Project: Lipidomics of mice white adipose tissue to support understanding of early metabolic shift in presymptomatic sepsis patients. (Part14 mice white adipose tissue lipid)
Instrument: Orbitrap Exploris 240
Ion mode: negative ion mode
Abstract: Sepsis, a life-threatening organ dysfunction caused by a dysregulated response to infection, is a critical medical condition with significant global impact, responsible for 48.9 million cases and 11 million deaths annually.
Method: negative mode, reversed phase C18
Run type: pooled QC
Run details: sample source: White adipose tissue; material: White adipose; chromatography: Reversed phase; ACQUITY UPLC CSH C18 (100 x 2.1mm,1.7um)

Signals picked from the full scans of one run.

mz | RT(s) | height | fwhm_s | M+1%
774.530 | 370 | 1.2e6 | 6 | -
219.308 | 370 | 1.1e6 | 7 | -
201.071 | 370 | 1.0e6 | 8 | -
1005.093 | 370 | 8.5e5 | 5 | -
911.194 | 370 | 8.0e5 | 8 | -
227.022 | 370 | 7.0e5 | 5 | -
299.044 | 371 | 2.3e6 | 7 | -
203.074 | 371 | 1.8e6 | 7 | -
912.196 | 371 | 1.4e6 | 4 | -
219.557 | 371 | 8.8e5 | 7 | -
921.102 | 371 | 8.7e5 | 10 | -
227.494 | 371 | 8.4e5 | 7 | -
581.140 | 371 | 7.9e5 | 5 | -
973.102 | 371 | 6.6e5 | 7 | -
955.122 | 372 | 3.7e6 | 16 | 54
873.181 | 372 | 1.4e6 | 8 | -
932.134 | 372 | 1.2e6 | 10 | -
995.049 | 372 | 1.1e6 | 10 | -
315.058 | 372 | 6.9e5 | 8 | -
975.100 | 372 | 1.1e6 | 6 | -
857.202 | 372 | 6.7e5 | 5 | -
804.196 | 373 | 1.1e6 | 16 | -
950.177 | 374 | 3.3e6 | 14 | 54
961.071 | 374 | 1.7e6 | 14 | -
763.561 | 374 | 1.3e6 | 5 | 57
931.135 | 374 | 1.1e6 | 10 | -
945.203 | 374 | 9.7e5 | 4 | -
782.534 | 374 | 6.1e5 | 6 | -
863.162 | 374 | 1.9e6 | 5 | -
865.164 | 374 | 1.7e6 | 5 | 52
864.164 | 374 | 1.7e6 | 5 | -
1007.148 | 374 | 4.9e5 | 5 | -
976.134 | 375 | 2.1e6 | 8 | 88
803.197 | 375 | 1.1e6 | 16 | -
966.104 | 376 | 3.5e6 | 18 | 88
969.103 | 376 | 2.7e6 | 10 | 52
440.889 | 377 | 4.5e5 | 6 | -
525.079 | 378 | 8.2e5 | 6 | -
206.973 | 378 | 5.6e5 | 4 | -
762.530 | 378 | 4.0e5 | 5 | -
